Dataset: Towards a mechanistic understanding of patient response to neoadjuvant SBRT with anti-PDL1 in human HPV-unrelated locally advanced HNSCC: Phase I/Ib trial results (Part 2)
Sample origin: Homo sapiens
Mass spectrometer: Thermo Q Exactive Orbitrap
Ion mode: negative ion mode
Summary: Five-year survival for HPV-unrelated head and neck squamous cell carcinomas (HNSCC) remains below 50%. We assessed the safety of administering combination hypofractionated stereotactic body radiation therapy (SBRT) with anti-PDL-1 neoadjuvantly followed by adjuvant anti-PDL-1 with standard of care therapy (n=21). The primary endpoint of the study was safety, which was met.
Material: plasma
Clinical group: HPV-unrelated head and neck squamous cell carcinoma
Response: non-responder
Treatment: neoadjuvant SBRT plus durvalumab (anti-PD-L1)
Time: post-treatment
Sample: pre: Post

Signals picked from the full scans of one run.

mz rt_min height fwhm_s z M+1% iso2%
87.007 0.66 9.9e6 2 1 3 -
145.061 0.66 7.3e6 2 1 5 -
269.088 0.66 3.3e6 1 - - -
171.026 0.66 3.0e6 1 - - -
118.929 0.66 1.2e6 2 - - -
128.034 0.66 1.1e6 2 - - -
132.945 0.66 8.9e5 2 - - -
213.017 0.66 7.8e5 1 - - -
124.006 0.66 7.7e5 2 - - -
266.963 0.66 6.8e5 1 - - -
252.947 0.66 6.5e5 2 - - -
154.995 0.66 6.0e5 1 - - -
184.959 0.66 5.9e5 2 - - -
170.943 0.66 4.8e5 2 - - -
194.103 0.66 4.7e5 2 - - -
280.979 0.66 4.3e5 1 - - -
334.950 0.66 4.2e5 1 - - -
169.011 0.66 4.2e5 1 - - -
282.937 0.66 4.1e5 2 - - -
238.931 0.66 4.0e5 2 - - -
348.966 0.66 4.0e5 1 - - -
198.975 0.66 4.0e5 1 - - -
104.034 0.66 4.0e5 2 - - -
120.926 0.66 3.9e5 2 - - -
364.940 0.66 3.4e5 1 - - -
350.924 0.66 3.4e5 1 - - -
145.998 0.66 3.1e5 1 - - -
200.053 0.66 2.9e5 2 - - -
336.909 0.66 2.7e5 2 - - -
296.952 0.66 2.7e5 1 - - -
134.942 0.66 2.7e5 2 - - -
340.895 0.66 2.7e5 1 - - -
362.982 0.66 2.5e5 1 - - -
320.935 0.66 2.5e5 1 - - -
131.045 0.66 2.4e5 2 - - -
172.985 0.66 2.2e5 1 - - -
176.009 0.66 2.2e5 1 - - -
378.956 0.66 2.1e5 1 - - -
253.030 0.66 2.1e5 1 - - -
254.905 0.66 2.0e5 1 - - -
186.956 0.66 1.9e5 1 - - -
254.944 0.66 1.8e5 2 - - -
172.940 0.66 1.8e5 2 - - -
432.927 0.66 1.8e5 1 - - -
167.020 0.66 2.9e7 1 1 5 -
127.000 0.66 2.1e7 5 1 3 1
141.016 0.66 2.1e7 4 1 4 1
179.055 0.66 2.0e7 2 1 6 1
112.984 0.66 1.3e7 9 - - -
225.061 0.66 7.0e6 2 1 7 7
101.023 0.66 3.9e6 2 1 3 -
119.034 0.66 3.3e6 2 1 3 -
113.023 0.66 3.1e6 2 - - -
161.044 0.66 3.1e6 2 1 8 -
71.012 0.66 2.8e6 2 - - -
143.034 0.66 2.5e6 2 1 5 -
156.990 0.66 2.2e6 5 1 4 6
209.004 0.66 1.9e6 5 1 6 -
239.077 0.66 1.7e6 2 1 9 -
88.039 0.66 1.7e6 2 - - -
291.008 0.66 1.5e6 5 1 9 -
223.019 0.66 1.5e6 3 1 7 -
305.023 0.66 1.0e6 3 - - -
118.050 0.66 9.5e5 2 - - -
131.034 0.66 8.8e5 2 - - -
213.049 0.66 8.5e5 2 - - -
177.040 0.66 8.4e5 1 - - -
306.981 0.66 8.0e5 6 - - -
359.120 0.66 7.5e5 2 - - -
358.995 0.66 7.2e5 6 - - -
373.011 0.66 6.5e5 4 1 10 -
156.027 0.66 5.9e5 2 - - -
149.044 0.66 5.5e5 2 - - -
320.997 0.66 5.3e5 5 - - -
74.023 0.66 5.2e5 2 - - -
170.042 0.66 5.0e5 1 - - -
235.008 0.66 4.1e5 1 - - -
307.065 0.66 3.7e5 2 - - -
321.080 0.66 3.7e5 1 - - -
186.037 0.66 3.6e5 2 - - -
131.081 0.66 3.5e5 2 - - -
223.045 0.66 3.5e5 1 - - -
168.017 0.66 3.3e5 1 - - -
115.050 0.66 3.3e5 2 - - -
85.028 0.66 3.3e5 2 - - -
387.026 0.66 3.2e5 3 - - -
159.029 0.66 3.1e5 1 - - -
403.000 0.66 2.9e5 4 - - -
174.087 0.66 2.6e5 2 - - -
470.987 0.66 2.3e5 5 - - -
175.024 0.66 2.1e5 1 - - -
164.956 0.66 2.1e5 2 - - -
325.125 0.66 2.0e5 1 - - -
455.014 0.66 2.0e5 4 - - -
99.007 0.66 1.8e5 1 - - -
103.039 0.67 4.3e6 1 1 4 -
142.974 0.67 2.3e6 6 - - -
194.988 0.67 1.3e6 7 1 5 -
154.061 0.67 1.1e6 2 - - -
238.994 0.67 3.0e5 4 - - -
210.962 0.67 2.9e5 7 - - -
283.103 0.67 2.4e5 1 - - -
185.042 0.67 2.4e5 2 - - -
293.049 0.67 2.3e5 2 - - -
255.590 0.67 1.9e5 1 - - -
114.055 0.68 2.4e6 1 1 4 -
182.043 0.68 5.6e5 1 - - -
196.058 0.68 3.8e5 1 - - -
197.031 0.68 8.0e5 1 - - -
326.088 0.68 7.8e5 1 - - -
209.066 0.68 6.6e5 1 - - -
223.082 0.68 4.6e5 1 - - -
296.135 0.68 2.1e5 1 - - -
163.060 0.68 1.9e5 2 - - -
130.086 0.69 5.1e6 1 - - -
129.054 0.69 4.9e6 1 1 6 -
116.070 0.69 4.3e6 1 1 5 -
224.061 0.69 3.2e6 1 2 20 -
180.066 0.69 2.3e6 1 1 10 -
198.074 0.69 1.8e6 1 1 7 -
117.054 0.69 1.5e6 1 - - -
115.039 0.69 1.5e6 1 - - -
184.058 0.69 1.2e6 1 - - -
238.077 0.69 1.2e6 1 - - -
112.050 0.69 9.9e5 1 - - -
212.002 0.69 9.3e5 1 - - -
333.041 0.69 8.5e5 1 2 21 -
230.012 0.69 6.4e5 1 - - -
243.062 0.69 6.3e5 1 - - -
334.042 0.69 6.0e5 1 2 27 -
172.990 0.69 5.8e5 1 1 14 -
332.541 0.69 5.7e5 1 1 31 28
332.040 0.69 5.6e5 1 - - -
135.030 0.69 5.2e5 1 - - -
212.090 0.69 5.1e5 1 - - -
148.043 0.69 3.9e5 1 - - -
331.540 0.69 3.8e5 1 - - -
121.028 0.69 3.7e5 4 - - -
178.050 0.69 3.0e5 1 - - -
128.070 0.69 2.7e5 1 - - -
146.081 0.69 2.5e5 2 - - -
197.042 0.69 2.4e5 1 - - -
255.087 0.69 2.4e5 1 - - -
248.054 0.69 2.1e5 1 - - -
214.048 0.69 1.9e5 1 - - -
164.071 0.69 1.3e6 2 1 6 -
388.985 0.69 5.5e5 6 1 11 6
232.059 0.69 2.0e5 2 - - -
276.992 0.70 1.5e6 6 - - -
292.966 0.70 8.3e5 6 1 7 -
374.969 0.70 7.8e5 6 1 8 6
203.082 0.70 5.3e5 4 1 11 -
390.943 0.70 3.7e5 6 - - -
404.958 0.70 2.7e5 6 - - -
145.097 0.70 2.7e5 10 - - -
524.959 0.70 2.4e5 5 - - -
322.955 0.70 2.2e5 6 - - -
554.949 0.70 1.9e5 5 - - -
440.999 0.70 1.9e5 5 - - -
538.975 0.70 1.8e5 5 - - -
344.979 0.70 6.8e5 6 1 9 -
456.972 0.70 3.6e5 6 - - -
458.930 0.70 2.8e5 6 1 9 13
540.933 0.70 2.2e5 6 1 17 17
426.982 0.70 2.2e5 6 - - -
360.953 0.72 7.0e5 7 - - -
442.956 0.72 3.7e5 6 1 11 -
376.927 0.72 3.3e5 6 - - -
412.967 0.72 1.8e5 6 - - -
526.918 0.72 2.4e5 5 1 12 -
510.943 0.72 2.4e5 5 1 11 -
262.976 0.74 1.4e6 7 - - -
278.950 0.74 7.6e5 6 - - -
330.964 0.74 6.1e5 6 1 8 -
428.940 0.74 3.0e5 6 - - -
444.914 0.74 2.3e5 6 1 10 -
308.940 0.74 2.1e5 7 - - -
512.902 0.74 2.0e5 5 - - -
128.958 0.75 1.7e6 10 - - -
248.960 0.75 1.4e6 6 1 4 2
180.972 0.75 1.1e6 7 1 3 -
264.934 0.75 8.3e5 5 1 5 6
346.937 0.75 6.5e5 6 1 6 -
332.922 0.75 5.1e5 5 - - -
316.948 0.75 4.9e5 5 - - -
362.912 0.75 3.4e5 6 1 7 14
196.946 0.75 3.2e5 6 - - -
414.925 0.75 2.9e5 5 - - -
348.896 0.75 2.7e5 4 - - -
113.988 0.75 2.7e5 9 - - -
294.924 0.75 2.4e5 6 - - -
430.899 0.75 2.3e5 5 - - -
187.006 0.75 2.1e5 2 - - -
498.886 0.75 2.1e5 4 - - -
400.909 0.75 2.0e5 4 - - -
496.928 0.75 2.0e5 5 1 10 -
280.908 0.77 2.1e5 4 - - -
416.883 0.77 1.8e5 4 - - -
220.965 0.80 2.1e5 4 - - -
99.005 0.80 2.3e5 5 - - -
302.911 0.80 1.9e5 3 - - -
84.989 0.81 4.8e5 8 - - -
234.924 0.81 3.6e5 4 - - -
218.949 0.81 2.9e5 4 1 3 -
152.977 0.81 2.6e5 4 - - -
100.998 0.85 2.7e5 21 - - -
180.066 0.88 5.1e5 2 1 9 -
130.086 0.89 2.1e6 3 1 7 -
75.007 0.96 2.7e5 54 - - -
94.979 0.96 2.6e5 48 - - -
129.054 1.21 6.3e5 16 - - -
126.904 1.32 5.3e6 55 - - -
164.071 1.33 6.9e5 15 - - -
380.714 1.33 2.4e5 25 - - -
134.893 1.51 7.7e5 32 - - -
136.890 1.51 2.4e5 32 - - -
115.050 1.67 3.8e5 41 1 4 -
113.034 1.67 3.3e5 42 - - -
98.023 1.67 3.3e5 49 1 5 -
85.003 1.67 2.4e5 48 - - -
128.958 1.67 2.2e5 12 - - -
121.028 1.72 1.2e6 2 1 6 -
68.013 1.72 4.4e5 53 - - -
263.104 1.72 3.4e5 2 - - -
86.023 1.72 2.4e5 53 - - -
95.024 1.72 1.9e5 50 - - -
203.082 1.73 1.5e7 2 1 12 -
83.024 1.73 2.2e6 17 1 3 -
170.118 1.73 2.1e6 2 1 9 -
172.990 1.73 1.9e6 2 1 6 -
103.013 1.73 1.3e6 24 1 2 -
271.070 1.73 7.0e5 2 1 12 -
97.039 1.73 2.2e5 17 - - -
287.044 1.73 2.1e5 2 - - -
224.061 1.74 7.5e6 1 2 22 -
212.002 1.74 3.3e6 1 - - -
238.077 1.74 2.9e6 1 2 23 -
225.059 1.74 6.2e5 1 - - -
225.069 1.74 5.3e5 1 - - -
109.039 1.74 4.9e5 14 1 5 -
82.028 1.74 3.4e5 17 - - -
246.075 1.74 3.2e5 1 2 28 -
91.029 1.74 3.1e5 3 1 6 -
156.102 1.74 2.2e5 1 - - -
257.139 1.74 1.9e5 2 1 16 -
116.927 1.74 1.5e6 24 - - -
215.128 1.74 6.5e5 1 - - -
150.055 1.74 6.0e5 2 1 8 -
312.823 1.74 5.9e5 55 1 3 -
256.155 1.74 3.7e5 1 1 11 -
173.117 1.74 3.6e5 1 - - -
155.070 1.74 3.6e5 2 - - -
311.666 1.74 3.5e5 1 2 35 -
142.065 1.74 3.3e5 1 - - -
178.066 1.74 3.2e5 1 - - -
153.018 1.74 3.2e5 1 - - -
206.942 1.74 3.0e5 17 - - -
188.951 1.74 2.9e5 1 - - -
124.050 1.74 2.6e5 11 - - -
159.102 1.74 2.4e5 1 - - -
186.055 1.74 2.3e5 1 - - -
245.067 1.74 2.2e5 1 - - -
143.070 1.74 2.1e5 2 - - -
190.948 1.74 2.0e5 1 - - -
298.807 1.74 1.9e5 55 - - -
539.250 1.74 1.8e5 1 1 26 -
187.006 1.75 6.1e7 2 1 7 4
254.623 1.75 1.2e6 1 2 37 -
263.628 1.75 1.0e6 1 2 29 -
107.048 1.75 5.7e5 2 - - -
188.006 1.75 3.3e5 2 - - -
158.118 1.75 3.0e5 1 - - -
79.955 1.75 2.7e5 2 - - -
254.994 1.75 2.0e5 1 - - -
279.614 1.75 2.0e5 1 - - -
185.074 1.75 2.0e5 2 - - -
168.988 1.75 8.8e5 1 - - -
212.979 1.75 3.7e5 1 - - -
270.171 1.75 2.0e5 1 - - -
157.086 1.76 1.0e6 2 1 9 -
309.101 1.76 5.6e5 3 1 12 -
115.075 1.76 2.6e5 5 1 8 -
377.160 1.76 2.6e5 3 1 19 -
280.622 1.76 1.9e5 2 2 29 -
255.631 1.77 1.2e6 2 2 29 -
199.006 1.77 2.9e5 2 - - -
174.955 1.77 1.5e6 3 1 3 -
188.971 1.77 6.4e5 3 - - -
245.049 1.77 4.1e5 2 - - -
201.022 1.77 3.4e5 2 - - -
202.987 1.77 2.5e5 3 - - -
204.081 1.77 2.0e5 2 - - -
146.960 1.77 1.9e5 3 - - -
171.102 1.78 5.8e5 4 1 9 -
413.200 1.78 3.9e5 2 1 20 -
221.081 1.79 4.1e5 2 - - -
213.022 1.79 3.6e5 2 - - -
159.102 1.79 2.4e5 2 1 8 -
443.156 1.79 2.2e5 2 1 20 -
285.083 1.80 4.3e6 6 1 11 -
214.144 1.80 5.7e5 2 1 12 -
299.044 1.80 5.6e5 4 - - -
275.054 1.80 5.0e5 5 - - -
241.074 1.80 3.2e5 6 - - -
180.102 1.80 2.2e5 1 - - -
248.080 1.80 2.0e5 2 2 22 -
185.117 1.80 5.8e5 2 - - -
367.158 1.81 6.6e6 2 1 21 4
397.205 1.82 1.2e6 2 1 21 -
371.190 1.82 1.8e5 2 1 19 -
239.077 1.82 4.7e6 6 1 3 1
369.174 1.82 1.7e6 2 1 21 3
299.099 1.82 8.8e5 6 1 9 -
134.893 1.82 3.7e5 10 - - -
240.077 1.82 3.3e5 6 1 18 4
287.080 1.82 2.6e5 6 - - -
239.091 1.83 2.1e6 2 1 13 -
188.071 1.83 6.2e5 2 1 10 -
244.908 1.83 2.9e5 1 - - -
246.905 1.83 2.6e5 1 - - -
448.307 1.83 2.3e5 2 1 33 -
228.160 1.84 6.5e5 2 1 13 -
507.223 1.84 5.1e5 1 1 28 -
253.108 1.84 1.8e5 2 - - -
173.117 1.85 5.3e5 2 1 8 -
540.331 1.86 5.3e5 4 1 27 6
421.187 1.86 2.6e5 2 - - -
229.144 1.87 5.0e5 2 1 14 -
241.144 1.87 3.4e5 2 - - -
144.044 1.88 7.6e5 2 1 9 -
568.362 1.88 4.7e5 8 1 31 6
242.176 1.89 5.8e6 2 1 14 1
221.121 1.89 9.4e5 10 - - -
207.105 1.89 5.1e5 11 - - -
449.254 1.90 1.9e5 2 1 28 -
263.129 1.91 1.9e5 2 - - -
277.184 1.92 6.0e5 3 1 16 5
187.133 1.93 2.1e5 2 1 11 -
265.148 1.94 2.8e6 2 1 13 -
297.153 1.94 8.1e5 2 1 17 4
243.160 1.94 1.3e6 3 1 13 -
311.169 1.95 2.0e6 3 1 18 4
291.200 1.95 3.1e5 3 1 13 -
351.203 1.95 2.4e5 10 1 17 -
267.124 1.96 5.9e5 2 1 15 -
540.330 1.97 2.2e6 3 1 28 5
554.346 1.97 1.0e6 3 1 28 5
325.184 1.98 1.3e6 2 1 19 4
165.091 1.99 3.6e5 2 1 10 -
339.200 1.99 6.6e5 2 1 19 4
293.176 2.01 3.3e5 3 1 18 -
566.346 2.02 2.6e5 3 1 30 -
465.304 2.07 5.0e5 1 - - -
103.016 2.12 2.8e5 3 - - -
157.122 2.13 4.0e5 2 - - -
90.008 2.17 4.1e6 20 - - -
147.030 2.17 3.4e6 21 1 6 2
120.019 2.17 2.8e6 20 1 5 2
124.014 2.17 2.6e6 14 1 4 2
122.035 2.17 2.4e6 20 1 5 -
108.019 2.17 2.3e6 20 1 4 2
93.008 2.17 2.2e6 20 - - -
117.019 2.17 1.6e6 21 1 5 26
99.019 2.17 1.5e6 15 1 3 -
65.013 2.17 1.4e6 21 1 5 -
100.998 2.17 1.3e6 9 - - -
145.014 2.17 1.3e6 15 1 6 6
118.003 2.17 1.3e6 15 1 5 -
159.030 2.17 1.2e6 21 - - -
134.035 2.17 1.2e6 22 1 6 3
133.014 2.17 1.0e6 21 1 5 -
174.041 2.17 9.7e5 21 - - -
161.046 2.17 9.4e5 21 1 7 -
104.024 2.17 9.3e5 21 1 5 8
132.019 2.17 8.8e5 20 1 6 7
66.008 2.17 8.1e5 21 - - -
142.015 2.17 8.0e5 19 - - -
97.003 2.17 7.7e5 14 - - -
69.008 2.17 7.3e5 15 - - -
144.019 2.17 7.2e5 20 1 8 11
94.003 2.17 7.2e5 13 - - -
102.008 2.17 7.0e5 12 - - -
123.030 2.17 7.0e5 14 - - -
103.016 2.17 6.9e5 17 1 6 16
135.030 2.17 6.3e5 22 - - -
163.025 2.17 6.1e5 13 1 7 -
186.041 2.17 6.0e5 21 - - -
107.011 2.17 5.9e5 13 - - -
130.027 2.17 5.7e5 21 - - -
146.035 2.17 5.6e5 21 - - -
65.997 2.17 5.4e5 20 - - -
110.035 2.17 5.3e5 22 - - -
95.024 2.17 5.2e5 21 - - -
107.024 2.17 5.0e5 22 - - -
149.046 2.17 4.9e5 22 1 6 -
138.030 2.17 4.9e5 13 - - -
136.014 2.17 4.4e5 15 - - -
121.027 2.17 4.3e5 20 - - -
171.030 2.17 4.3e5 14 - - -
128.011 2.17 3.8e5 4 - - -
